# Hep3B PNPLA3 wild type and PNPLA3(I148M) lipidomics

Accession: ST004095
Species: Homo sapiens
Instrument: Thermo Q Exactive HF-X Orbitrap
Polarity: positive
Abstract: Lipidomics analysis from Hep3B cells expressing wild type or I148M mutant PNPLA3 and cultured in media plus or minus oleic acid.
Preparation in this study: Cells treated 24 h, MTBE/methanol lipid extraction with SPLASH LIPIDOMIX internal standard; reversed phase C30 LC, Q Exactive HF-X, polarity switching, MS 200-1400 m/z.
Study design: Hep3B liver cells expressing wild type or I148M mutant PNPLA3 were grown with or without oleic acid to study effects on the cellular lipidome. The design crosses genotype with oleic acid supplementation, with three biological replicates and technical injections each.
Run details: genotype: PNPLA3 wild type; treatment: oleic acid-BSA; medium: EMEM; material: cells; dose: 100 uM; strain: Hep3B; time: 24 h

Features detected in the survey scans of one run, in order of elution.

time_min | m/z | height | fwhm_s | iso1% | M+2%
17.60 | 647.5589 | 6.7e5 | 7 | 45 | -
17.63 | 673.5742 | 9.6e5 | 5 | - | -
17.63 | 662.6440 | 6.0e5 | 5 | - | -
17.63 | 644.6347 | 5.3e5 | 5 | - | -
17.65 | 816.6498 | 1.4e6 | 7 | 57 | -
17.65 | 854.6570 | 6.0e5 | 7 | 55 | -
17.66 | 745.6563 | 6.4e6 | 189 | - | -
17.66 | 843.7032 | 7.6e5 | 10 | - | -
17.66 | 786.6375 | 4.8e5 | 8 | - | -
17.70 | 676.6601 | 2.9e6 | 5 | 46 | 12
17.70 | 698.6421 | 2.1e6 | 6 | 49 | 14
17.70 | 658.6493 | 1.9e6 | 5 | 51 | -
17.71 | 822.6735 | 1.9e6 | 33 | 56 | -
17.71 | 893.7200 | 1.3e6 | 5 | 44 | -
17.71 | 660.6647 | 8.8e5 | 7 | 49 | -
17.71 | 853.7281 | 6.2e5 | 5 | 64 | -
17.73 | 630.6158 | 1.7e6 | 6 | 48 | -
17.73 | 652.6725 | 9.3e5 | 6 | 57 | -
17.73 | 632.6346 | 7.3e5 | 7 | - | -
17.74 | 650.6436 | 9.1e5 | 6 | - | -
17.76 | 736.6445 | 4.9e5 | 16 | - | -
17.80 | 876.8013 | 1.7e6 | 4 | - | -
17.80 | 902.8170 | 1.6e6 | 4 | 67 | -
17.80 | 907.7755 | 4.8e5 | 6 | - | -
17.82 | 1030.8047 | 9.8e5 | 8 | 75 | 32
17.83 | 648.6664 | 7.0e5 | 5 | 53 | -
17.83 | 339.2893 | 7.0e5 | 7 | - | -
17.83 | 1061.7753 | 5.5e5 | 6 | 67 | -
17.85 | 1056.8202 | 3.9e6 | 6 | 65 | 26
17.85 | 603.5342 | 1.5e6 | 9 | 44 | 16
17.88 | 867.7045 | 1.6e6 | 8 | 62 | -
17.88 | 1204.3344 | 1.4e6 | 5 | 65 | 42
17.88 | 1202.3345 | 1.0e6 | 5 | 107 | -
17.88 | 912.7650 | 8.5e5 | 7 | - | -
17.88 | 696.5929 | 5.2e5 | 6 | 49 | -
17.90 | 694.6818 | 5.4e6 | 6 | 51 | 14
17.90 | 862.7491 | 3.3e6 | 7 | 77 | -
17.90 | 656.6301 | 2.4e6 | 6 | 51 | 14
17.90 | 836.7331 | 2.0e6 | 9 | 58 | -
17.90 | 678.6872 | 1.8e6 | 6 | 45 | -
17.90 | 856.6775 | 1.6e6 | 6 | 56 | -
17.90 | 383.3307 | 1.0e6 | 8 | - | -
17.90 | 841.6843 | 7.4e5 | 7 | 50 | -
17.90 | 264.2686 | 5.9e5 | 4 | - | -
17.91 | 723.6015 | 4.4e6 | 201 | - | -
17.91 | 688.6007 | 2.2e6 | 6 | 48 | 14
17.91 | 614.6231 | 1.6e6 | 4 | 57 | 20
17.91 | 1322.2643 | 1.5e6 | 4 | 107 | 52
17.91 | 1300.2821 | 7.0e5 | 4 | - | -
17.93 | 829.7174 | 3.0e6 | 28 | 51 | 16
17.93 | 886.7493 | 1.2e6 | 5 | - | -
17.94 | 902.8172 | 3.0e6 | 4 | - | -
17.94 | 876.8018 | 2.8e6 | 4 | - | -
17.94 | 907.7737 | 6.0e5 | 4 | - | -
17.96 | 834.7183 | 1.1e6 | 5 | 58 | -
17.96 | 808.7025 | 7.1e5 | 5 | 50 | -
17.99 | 735.5694 | 1.2e6 | 7 | 44 | 24
17.99 | 271.1514 | 1.2e6 | 138 | 13 | -
18.00 | 902.8181 | 1.6e6 | 4 | - | -
18.00 | 876.8033 | 1.3e6 | 4 | - | -
18.02 | 855.7439 | 8.6e5 | 8 | 62 | -
18.02 | 721.5811 | 7.1e5 | 7 | 41 | -
18.03 | 869.7200 | 1.7e6 | 18 | 46 | -
18.03 | 838.6916 | 1.5e6 | 8 | 45 | -
18.03 | 648.6664 | 5.2e5 | 4 | - | -
18.06 | 804.6472 | 1.3e6 | 6 | 46 | -
18.08 | 852.6453 | 8.5e5 | 7 | 59 | -
18.11 | 995.9109 | 1.3e6 | 7 | 77 | 25
18.13 | 938.7806 | 1.3e6 | 7 | 79 | -
18.13 | 943.7377 | 7.8e5 | 8 | 77 | -
18.13 | 664.6630 | 7.5e5 | 5 | - | -
18.13 | 894.7269 | 5.3e5 | 13 | - | -
18.14 | 888.7647 | 2.3e6 | 9 | 76 | -
18.16 | 914.7225 | 9.7e5 | 6 | 57 | 19
18.16 | 217.1046 | 7.8e5 | 141 | - | -
18.17 | 795.6285 | 7.6e6 | 6 | 65 | 20
18.17 | 839.6640 | 4.7e6 | 6 | 61 | 20
18.17 | 817.6102 | 4.5e6 | 6 | 58 | 16
18.17 | 833.5843 | 1.5e6 | 6 | 49 | -
18.17 | 921.7508 | 1.2e6 | 12 | 63 | -
18.17 | 868.6752 | 9.9e5 | 6 | 64 | -
18.17 | 881.7599 | 7.9e5 | 10 | 69 | -
18.17 | 1362.9439 | 7.8e5 | 9 | 72 | 36
18.17 | 854.7008 | 7.8e5 | 6 | 66 | -
18.19 | 622.6497 | 3.1e6 | 5 | 57 | -
18.19 | 711.5689 | 1.3e6 | 7 | 54 | -
18.19 | 652.6600 | 1.2e6 | 6 | 46 | -
18.19 | 704.6300 | 1.2e6 | 226 | - | -
18.19 | 796.6989 | 6.6e5 | 6 | 58 | -
18.20 | 895.7359 | 7.2e6 | 6 | 61 | -
18.20 | 917.7936 | 3.9e6 | 6 | 62 | -
18.20 | 855.7432 | 2.5e6 | 6 | 63 | -
18.20 | 940.7386 | 2.1e6 | 6 | 72 | 29
18.20 | 911.7084 | 1.7e6 | 6 | 64 | -
18.20 | 573.4874 | 1.6e6 | 6 | 51 | -
18.20 | 671.5762 | 5.3e5 | 6 | 52 | -
18.20 | 945.6942 | 5.2e5 | 6 | 84 | -
18.22 | 869.7204 | 4.1e6 | 6 | 57 | -
18.22 | 885.6926 | 9.7e5 | 7 | 61 | -
18.22 | 946.8039 | 6.4e5 | 7 | 65 | -
